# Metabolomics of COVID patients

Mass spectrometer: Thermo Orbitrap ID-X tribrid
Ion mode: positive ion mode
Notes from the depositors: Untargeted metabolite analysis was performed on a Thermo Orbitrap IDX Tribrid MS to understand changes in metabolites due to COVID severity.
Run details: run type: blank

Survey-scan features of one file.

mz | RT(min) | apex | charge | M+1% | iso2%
379.264 | 12.31 | 2.5e5 | - | - | -
281.100 | 12.31 | 2.4e5 | - | - | -
321.315 | 12.31 | 2.4e5 | - | - | -
249.258 | 12.31 | 1.5e6 | - | - | -
354.285 | 12.31 | 3.5e5 | - | - | -
332.243 | 12.31 | 2.4e5 | - | - | -
480.396 | 12.33 | 3.7e5 | - | - | -
422.294 | 12.33 | 3.4e5 | - | - | -
111.117 | 12.33 | 3.1e5 | - | - | -
397.415 | 12.33 | 2.8e5 | - | - | -
205.086 | 12.33 | 3.8e5 | - | - | -
392.264 | 12.33 | 3.0e5 | - | - | -
423.324 | 12.34 | 4.2e5 | - | - | -
633.449 | 12.35 | 3.9e5 | - | - | -
401.341 | 12.35 | 1.7e6 | 1 | 28 | -
269.275 | 12.35 | 6.5e5 | - | - | -
337.272 | 12.35 | 2.2e5 | - | - | -
221.151 | 12.35 | 2.2e5 | - | - | -
357.309 | 12.36 | 4.8e5 | - | - | -
183.102 | 12.36 | 3.5e5 | - | - | -
353.194 | 12.36 | 2.8e5 | - | - | -
402.330 | 12.36 | 2.4e5 | - | - | -
348.238 | 12.37 | 2.9e5 | - | - | -
228.232 | 12.37 | 2.7e5 | - | - | -
612.470 | 12.37 | 2.2e5 | - | - | -
275.164 | 12.37 | 3.6e5 | - | - | -
250.261 | 12.37 | 3.5e5 | - | - | -
134.038 | 12.37 | 2.2e5 | - | - | -
70.981 | 12.39 | 1.8e6 | - | - | -
235.094 | 12.39 | 2.4e5 | - | - | -
277.141 | 12.39 | 2.3e5 | - | - | -
312.326 | 12.39 | 1.0e6 | 1 | 26 | -
205.086 | 12.40 | 5.1e5 | - | - | -
611.467 | 12.40 | 4.0e5 | - | - | -
308.264 | 12.41 | 3.3e5 | - | - | -
114.091 | 12.41 | 2.4e5 | - | - | -
634.452 | 12.41 | 2.4e5 | - | - | -
357.309 | 12.43 | 3.3e5 | - | - | -
374.254 | 12.43 | 2.9e5 | - | - | -
409.349 | 12.43 | 2.5e5 | - | - | -
119.019 | 12.43 | 2.0e6 | - | - | -
205.086 | 12.43 | 4.8e5 | - | - | -
421.322 | 12.44 | 4.0e5 | - | - | -
418.280 | 12.45 | 3.4e5 | - | - | -
422.275 | 12.45 | 2.2e5 | - | - | -
443.304 | 12.45 | 5.2e5 | - | - | -
464.373 | 12.45 | 3.1e5 | - | - | -
345.346 | 12.45 | 2.8e5 | - | - | -
439.340 | 12.45 | 2.4e5 | - | - | -
121.105 | 12.45 | 2.3e5 | - | - | -
130.965 | 12.45 | 2.2e5 | - | - | -
119.019 | 12.46 | 2.0e6 | - | - | -
183.101 | 12.46 | 3.1e5 | - | - | -
402.285 | 12.46 | 2.3e5 | - | - | -
492.405 | 12.47 | 3.2e5 | - | - | -
323.183 | 12.47 | 2.5e5 | - | - | -
293.136 | 12.48 | 4.0e5 | - | - | -
267.277 | 12.48 | 2.7e5 | - | - | -
364.233 | 12.48 | 2.6e5 | - | - | -
399.365 | 12.48 | 2.5e5 | - | - | -
395.313 | 12.48 | 2.2e5 | - | - | -
397.350 | 12.49 | 4.7e5 | - | - | -
183.101 | 12.49 | 2.8e5 | - | - | -
179.106 | 12.49 | 2.4e5 | - | - | -
393.298 | 12.49 | 2.4e5 | - | - | -
130.965 | 12.49 | 2.4e5 | - | - | -
119.019 | 12.49 | 2.2e6 | - | - | -
70.981 | 12.49 | 2.0e6 | - | - | -
433.331 | 12.49 | 3.3e5 | - | - | -
267.277 | 12.51 | 2.8e5 | - | - | -
672.621 | 12.51 | 2.2e5 | - | - | -
455.313 | 12.51 | 3.8e5 | - | - | -
227.101 | 12.51 | 2.3e5 | - | - | -
195.138 | 12.52 | 2.2e5 | - | - | -
320.207 | 12.53 | 3.0e5 | - | - | -
390.249 | 12.53 | 2.7e5 | - | - | -
420.296 | 12.53 | 2.6e5 | - | - | -
281.284 | 12.53 | 2.2e5 | - | - | -
450.358 | 12.53 | 4.9e5 | - | - | -
205.086 | 12.53 | 4.6e5 | - | - | -
265.085 | 12.53 | 2.7e5 | - | - | -
337.272 | 12.53 | 2.2e5 | - | - | -
130.965 | 12.54 | 3.1e5 | - | - | -
434.275 | 12.54 | 2.7e5 | - | - | -
441.210 | 12.54 | 2.3e5 | - | - | -
332.243 | 12.54 | 2.2e5 | - | - | -
321.277 | 12.55 | 9.3e5 | - | - | -
267.157 | 12.55 | 2.4e5 | - | - | -
171.101 | 12.55 | 2.3e5 | - | - | -
267.276 | 12.55 | 2.7e5 | - | - | -
102.128 | 12.56 | 4.4e5 | - | - | -
430.274 | 12.56 | 2.4e5 | - | - | -
455.225 | 12.56 | 2.3e5 | - | - | -
413.266 | 12.57 | 5.7e5 | - | - | -
434.356 | 12.57 | 4.8e5 | - | - | -
404.264 | 12.57 | 3.4e5 | - | - | -
205.086 | 12.58 | 4.0e5 | - | - | -
169.086 | 12.58 | 2.8e5 | - | - | -
436.291 | 12.59 | 2.4e5 | - | - | -
119.019 | 12.59 | 2.1e6 | - | - | -
148.097 | 12.59 | 7.5e5 | - | - | -
130.965 | 12.59 | 2.3e5 | - | - | -
376.296 | 12.60 | 6.9e5 | - | - | -
102.092 | 12.60 | 4.0e5 | - | - | -
183.102 | 12.60 | 3.8e5 | - | - | -
267.277 | 12.60 | 2.5e5 | - | - | -
401.326 | 12.61 | 1.2e6 | 1 | 16 | -
357.309 | 12.61 | 2.8e5 | - | - | -
179.106 | 12.61 | 2.5e5 | - | - | -
415.230 | 12.61 | 2.3e5 | - | - | -
326.378 | 12.61 | 2.2e5 | - | - | -
360.238 | 12.61 | 3.6e5 | - | - | -
205.086 | 12.63 | 5.0e5 | - | - | -
433.353 | 12.63 | 2.0e6 | 1 | 23 | -
419.337 | 12.63 | 9.7e5 | 1 | 25 | -
368.339 | 12.63 | 3.0e5 | - | - | -
422.348 | 12.63 | 2.5e5 | - | - | -
303.290 | 12.63 | 2.4e5 | - | - | -
322.280 | 12.63 | 2.2e5 | - | - | -
120.102 | 12.64 | 3.4e6 | - | - | -
442.322 | 12.65 | 3.6e5 | - | - | -
250.992 | 12.65 | 2.5e5 | - | - | -
610.453 | 12.65 | 2.3e5 | - | - | -
179.106 | 12.65 | 2.3e5 | - | - | -
119.019 | 12.65 | 2.2e6 | - | - | -
183.101 | 12.66 | 3.4e5 | - | - | -
399.347 | 12.67 | 6.8e5 | 1 | 25 | -
313.957 | 12.67 | 3.9e5 | - | - | -
346.222 | 12.67 | 3.2e5 | - | - | -
119.019 | 12.67 | 2.0e6 | - | - | -
441.319 | 12.67 | 1.4e6 | - | - | -
384.334 | 12.67 | 9.0e5 | - | - | -
88.076 | 12.67 | 5.2e5 | - | - | -
130.965 | 12.67 | 2.5e5 | - | - | -
164.985 | 12.67 | 2.2e5 | - | - | -
577.423 | 12.68 | 8.7e5 | 1 | 38 | -
88.112 | 12.68 | 3.0e5 | - | - | -
462.306 | 12.68 | 2.2e5 | - | - | -
105.040 | 12.70 | 7.2e5 | - | - | -
556.444 | 12.70 | 3.5e5 | - | - | -
304.212 | 12.70 | 2.2e5 | - | - | -
609.449 | 12.71 | 5.1e5 | - | - | -
524.371 | 12.71 | 3.5e5 | - | - | -
298.347 | 12.71 | 3.2e5 | - | - | -
362.254 | 12.71 | 3.1e5 | - | - | -
179.107 | 12.71 | 2.8e5 | - | - | -
267.276 | 12.71 | 2.3e5 | - | - | -
205.086 | 12.72 | 2.9e5 | - | - | -
86.956 | 12.72 | 2.8e5 | - | - | -
70.981 | 12.73 | 2.4e6 | - | - | -
383.331 | 12.73 | 3.3e6 | - | - | -
555.441 | 12.73 | 8.5e5 | - | - | -
94.065 | 12.73 | 2.2e5 | - | - | -
179.106 | 12.74 | 2.8e5 | - | - | -
118.980 | 12.75 | 1.1e6 | - | - | -
205.086 | 12.75 | 3.8e5 | - | - | -
130.965 | 12.75 | 3.2e5 | - | - | -
411.365 | 12.76 | 3.4e5 | - | - | -
329.157 | 12.76 | 2.3e5 | - | - | -
443.298 | 12.77 | 2.9e5 | - | - | -
380.264 | 12.78 | 4.0e5 | - | - | -
205.086 | 12.79 | 3.8e5 | - | - | -
86.956 | 12.79 | 2.3e5 | - | - | -
132.958 | 12.80 | 1.4e6 | - | - | -
315.039 | 12.80 | 5.4e5 | - | - | -
536.165 | 12.80 | 2.6e5 | - | - | -
506.420 | 12.80 | 2.5e5 | - | - | -
205.086 | 12.82 | 3.4e5 | - | - | -
248.113 | 12.83 | 2.3e5 | - | - | -
119.019 | 12.84 | 2.0e6 | - | - | -
183.101 | 12.84 | 3.0e5 | - | - | -
134.035 | 12.85 | 7.4e5 | - | - | -
378.249 | 12.85 | 3.5e5 | - | - | -
181.084 | 12.85 | 7.2e5 | - | - | -
130.965 | 12.86 | 2.9e5 | - | - | -
183.101 | 12.86 | 2.8e5 | - | - | -
316.212 | 12.87 | 2.3e5 | - | - | -
179.107 | 12.88 | 2.8e5 | - | - | -
86.956 | 12.88 | 2.5e5 | - | - | -
227.125 | 12.89 | 4.5e5 | - | - | -
215.089 | 12.89 | 3.5e5 | - | - | -
130.065 | 12.89 | 2.5e5 | - | - | -
119.019 | 12.89 | 2.0e6 | - | - | -
302.145 | 12.89 | 6.7e5 | - | - | -
130.965 | 12.89 | 3.7e5 | - | - | -
286.098 | 12.89 | 3.0e5 | - | - | -
163.075 | 12.89 | 2.7e5 | - | - | -
169.122 | 12.89 | 2.4e5 | - | - | -
230.144 | 12.90 | 3.1e5 | - | - | -
274.201 | 12.90 | 2.7e5 | - | - | -
225.146 | 12.90 | 2.5e5 | - | - | -
313.162 | 12.90 | 2.3e5 | - | - | -
205.086 | 12.91 | 4.6e5 | - | - | -
100.112 | 12.91 | 2.5e5 | - | - | -
501.464 | 12.91 | 2.4e5 | - | - | -
537.536 | 12.92 | 5.7e5 | 1 | 38 | -
559.517 | 12.92 | 2.9e5 | - | - | -
149.012 | 12.93 | 2.0e6 | - | - | -
428.382 | 12.93 | 2.2e5 | - | - | -
215.053 | 12.93 | 2.3e5 | - | - | -
332.207 | 12.94 | 3.6e5 | - | - | -
119.019 | 12.95 | 1.9e6 | - | - | -
183.080 | 12.95 | 3.7e5 | - | - | -
376.233 | 12.95 | 3.0e5 | - | - | -
325.126 | 12.95 | 2.4e5 | - | - | -
397.220 | 12.95 | 2.2e5 | - | - | -
449.360 | 12.95 | 7.1e5 | - | - | -
427.378 | 12.95 | 5.8e5 | - | - | -
423.365 | 12.95 | 2.9e5 | - | - | -
485.440 | 12.97 | 3.4e5 | - | - | -
322.223 | 12.98 | 2.3e5 | - | - | -
506.420 | 12.99 | 3.4e5 | - | - | -
255.120 | 12.99 | 3.3e5 | - | - | -
187.133 | 12.99 | 2.4e5 | - | - | -
101.010 | 12.99 | 2.2e5 | - | - | -
144.138 | 13.00 | 3.7e5 | - | - | -
425.363 | 13.01 | 1.5e6 | - | - | -
273.206 | 13.01 | 6.0e5 | 1 | 16 | -
183.101 | 13.01 | 2.8e5 | - | - | -
469.329 | 13.01 | 5.7e5 | 1 | 41 | -
169.086 | 13.01 | 5.5e5 | - | - | -
447.345 | 13.02 | 2.1e6 | 1 | 34 | -
211.132 | 13.02 | 2.4e5 | - | - | -
364.233 | 13.02 | 2.2e5 | - | - | -
70.981 | 13.03 | 2.5e6 | - | - | -
119.019 | 13.03 | 1.9e6 | - | - | -
338.342 | 13.03 | 1.1e6 | - | - | -
193.084 | 13.03 | 5.7e5 | - | - | -
295.152 | 13.03 | 5.4e5 | - | - | -
205.086 | 13.03 | 3.8e5 | - | - | -
234.958 | 13.03 | 3.2e5 | - | - | -
484.436 | 13.03 | 1.0e6 | - | - | -
130.965 | 13.03 | 2.6e5 | - | - | -
255.157 | 13.05 | 7.1e5 | - | - | -
366.373 | 13.05 | 5.4e5 | 1 | 32 | -
340.357 | 13.06 | 1.9e6 | 1 | 24 | -
120.102 | 13.07 | 2.8e6 | - | - | -
183.102 | 13.07 | 3.9e5 | - | - | -
362.339 | 13.07 | 2.6e5 | - | - | -
158.154 | 13.08 | 7.0e5 | - | - | -
245.033 | 13.08 | 2.5e5 | - | - | -
367.336 | 13.09 | 8.3e5 | - | - | -
426.366 | 13.09 | 4.7e5 | - | - | -
431.374 | 13.09 | 3.4e5 | - | - | -
406.280 | 13.09 | 2.5e5 | - | - | -
371.167 | 13.09 | 2.2e5 | - | - | -
205.086 | 13.10 | 4.8e5 | - | - | -
118.979 | 13.11 | 1.4e6 | - | - | -
101.010 | 13.11 | 2.5e5 | - | - | -
130.965 | 13.11 | 2.6e5 | - | - | -
70.981 | 13.13 | 2.2e6 | - | - | -
344.342 | 13.13 | 2.0e6 | - | - | -
119.019 | 13.13 | 1.8e6 | - | - | -
86.956 | 13.13 | 2.3e5 | - | - | -
153.091 | 13.15 | 3.6e5 | - | - | -
119.019 | 13.15 | 2.0e6 | - | - | -
130.965 | 13.15 | 2.4e5 | - | - | -
297.243 | 13.15 | 2.2e5 | - | - | -
425.381 | 13.17 | 2.3e5 | - | - | -
211.133 | 13.18 | 2.4e5 | - | - | -
151.045 | 13.18 | 2.3e5 | - | - | -
169.086 | 13.19 | 4.1e5 | - | - | -
120.102 | 13.21 | 3.0e6 | - | - | -
119.019 | 13.21 | 2.1e6 | - | - | -
581.457 | 13.21 | 3.5e5 | - | - | -
136.954 | 13.22 | 2.1e6 | - | - | -
225.073 | 13.22 | 3.4e5 | - | - | -
227.201 | 13.22 | 2.7e5 | - | - | -
338.233 | 13.23 | 3.4e5 | - | - | -
179.106 | 13.23 | 2.3e5 | - | - | -
101.096 | 13.24 | 1.1e6 | - | - | -
295.300 | 13.24 | 3.8e5 | - | - | -
87.081 | 13.24 | 2.2e5 | - | - | -
169.086 | 13.25 | 4.3e5 | - | - | -
371.345 | 13.26 | 2.4e5 | - | - | -
603.439 | 13.28 | 3.4e5 | - | - | -
183.101 | 13.28 | 3.2e5 | - | - | -
269.248 | 13.28 | 2.6e5 | - | - | -
253.105 | 13.28 | 6.6e5 | - | - | -
130.964 | 13.28 | 2.2e5 | - | - | -
327.178 | 13.29 | 4.0e5 | - | - | -
338.239 | 13.30 | 3.1e5 | - | - | -
179.107 | 13.30 | 2.5e5 | - | - | -
281.049 | 13.30 | 2.5e5 | - | - | -
183.102 | 13.32 | 3.3e5 | - | - | -
119.019 | 13.32 | 2.0e6 | - | - | -
149.023 | 13.34 | 2.2e6 | - | - | -
120.020 | 13.34 | 3.5e5 | - | - | -
130.965 | 13.38 | 2.6e5 | - | - | -
119.019 | 13.41 | 2.2e6 | - | - | -
183.102 | 13.41 | 2.8e5 | - | - | -
205.086 | 13.42 | 4.6e5 | - | - | -
86.955 | 13.42 | 2.2e5 | - | - | -
127.075 | 13.42 | 2.2e5 | - | - | -
106.964 | 13.43 | 1.3e6 | - | - | -
135.032 | 13.43 | 9.1e5 | - | - | -
136.954 | 13.45 | 2.0e6 | - | - | -
325.272 | 13.45 | 2.6e5 | - | - | -
130.965 | 13.46 | 3.0e5 | - | - | -
283.152 | 13.46 | 3.5e5 | - | - | -
106.964 | 13.47 | 1.5e6 | - | - | -
102.009 | 13.48 | 1.4e6 | 1 | 8 | -
293.173 | 13.48 | 2.2e5 | - | - | -
129.003 | 13.49 | 2.2e5 | - | - | -
169.086 | 13.50 | 4.7e5 | - | - | -
136.954 | 13.52 | 1.8e6 | - | - | -
86.955 | 13.52 | 2.1e5 | - | - | -
183.102 | 13.53 | 3.3e5 | - | - | -
173.078 | 13.54 | 9.8e5 | - | - | -
130.965 | 13.55 | 3.4e5 | - | - | -
354.373 | 13.56 | 2.4e5 | - | - | -
205.086 | 13.57 | 3.6e5 | - | - | -
119.019 | 13.58 | 2.2e6 | - | - | -
404.327 | 13.59 | 3.3e5 | - | - | -
101.010 | 13.60 | 3.3e5 | - | - | -
610.184 | 13.60 | 2.7e5 | - | - | -
281.100 | 13.60 | 2.6e5 | - | - | -
167.068 | 13.60 | 2.2e5 | - | - | -
193.047 | 13.61 | 3.3e5 | - | - | -
130.965 | 13.61 | 2.7e5 | - | - | -
136.954 | 13.62 | 1.8e6 | - | - | -
265.105 | 13.63 | 4.1e5 | - | - | -
235.094 | 13.64 | 2.4e5 | - | - | -
307.152 | 13.65 | 2.4e5 | - | - | -
579.439 | 13.68 | 4.5e5 | - | - | -
205.086 | 13.68 | 4.1e5 | - | - | -
183.102 | 13.68 | 2.9e5 | - | - | -
70.981 | 13.70 | 2.2e6 | - | - | -
149.023 | 13.70 | 2.3e6 | - | - | -
211.094 | 13.70 | 8.3e5 | - | - | -
223.094 | 13.71 | 5.7e5 | - | - | -
367.209 | 13.71 | 2.3e5 | - | - | -
439.397 | 13.71 | 2.2e5 | - | - | -
130.965 | 13.72 | 3.3e5 | - | - | -
86.956 | 13.72 | 3.0e5 | - | - | -
329.157 | 13.72 | 2.2e5 | - | - | -
136.954 | 13.74 | 1.7e6 | 1 | 7 | -
539.446 | 13.74 | 2.2e5 | - | - | -
191.068 | 13.75 | 3.2e5 | - | - | -
183.102 | 13.75 | 3.1e5 | - | - | -
385.347 | 13.76 | 3.5e5 | - | - | -
299.147 | 13.77 | 4.7e5 | - | - | -
665.570 | 13.77 | 2.7e5 | - | - | -
611.465 | 13.78 | 2.4e5 | - | - | -
557.457 | 13.78 | 2.2e5 | - | - | -
281.136 | 13.80 | 4.3e5 | - | - | -
136.954 | 13.80 | 1.9e6 | - | - | -
139.075 | 13.80 | 2.8e5 | - | - | -
179.064 | 13.80 | 2.3e5 | - | - | -
311.183 | 13.81 | 2.2e5 | - | - | -
179.107 | 13.82 | 2.5e5 | - | - | -
183.101 | 13.84 | 2.5e5 | - | - | -
130.965 | 13.87 | 2.4e5 | - | - | -
183.101 | 13.88 | 2.9e5 | - | - | -
101.096 | 13.88 | 1.2e6 | - | - | -
283.115 | 13.89 | 6.9e5 | - | - | -
136.954 | 13.90 | 1.8e6 | - | - | -
285.131 | 13.90 | 5.7e5 | - | - | -
205.086 | 13.90 | 3.5e5 | - | - | -
149.023 | 13.91 | 2.3e6 | - | - | -
283.188 | 13.91 | 2.2e5 | - | - | -
249.182 | 13.92 | 2.3e5 | - | - | -
106.964 | 13.93 | 1.4e6 | - | - | -
267.120 | 13.95 | 7.6e5 | - | - | -
183.101 | 13.95 | 3.0e5 | - | - | -
205.086 | 13.97 | 3.2e5 | - | - | -
130.965 | 13.97 | 2.5e5 | - | - | -
119.019 | 14.01 | 1.9e6 | - | - | -
132.958 | 14.01 | 1.8e6 | - | - | -
183.102 | 14.01 | 3.2e5 | - | - | -
267.157 | 14.01 | 2.2e5 | - | - | -
269.136 | 14.03 | 4.9e5 | - | - | -
120.102 | 14.04 | 3.2e6 | - | - | -
263.125 | 14.04 | 2.2e5 | - | - | -
149.012 | 14.05 | 1.7e6 | - | - | -
68.982 | 14.09 | 4.6e5 | - | - | -
205.086 | 14.11 | 3.6e5 | - | - | -
226.098 | 14.11 | 5.5e5 | - | - | -
101.010 | 14.12 | 2.2e5 | - | - | -
103.006 | 14.13 | 1.4e6 | - | - | -
241.105 | 14.13 | 3.3e5 | - | - | -
119.019 | 14.13 | 2.2e6 | - | - | -
205.086 | 14.15 | 3.4e5 | - | - | -
132.958 | 14.17 | 1.9e6 | - | - | -
368.389 | 14.17 | 4.4e5 | - | - | -
183.101 | 14.18 | 2.7e5 | - | - | -
88.084 | 14.19 | 3.6e5 | - | - | -
106.964 | 14.23 | 1.5e6 | - | - | -
119.019 | 14.26 | 1.6e6 | - | - | -
198.940 | 14.26 | 3.3e5 | - | - | -
118.964 | 14.27 | 1.2e6 | - | - | -
132.958 | 14.28 | 2.9e6 | - | - | -
230.966 | 14.29 | 6.6e5 | - | - | -
188.918 | 14.29 | 2.6e5 | - | - | -
102.970 | 14.30 | 1.4e6 | - | - | -
250.992 | 14.31 | 7.6e5 | - | - | -
205.086 | 14.31 | 2.9e5 | - | - | -
106.964 | 14.33 | 2.5e6 | - | - | -
162.991 | 14.33 | 3.9e5 | - | - | -
232.928 | 14.33 | 7.6e5 | - | - | -
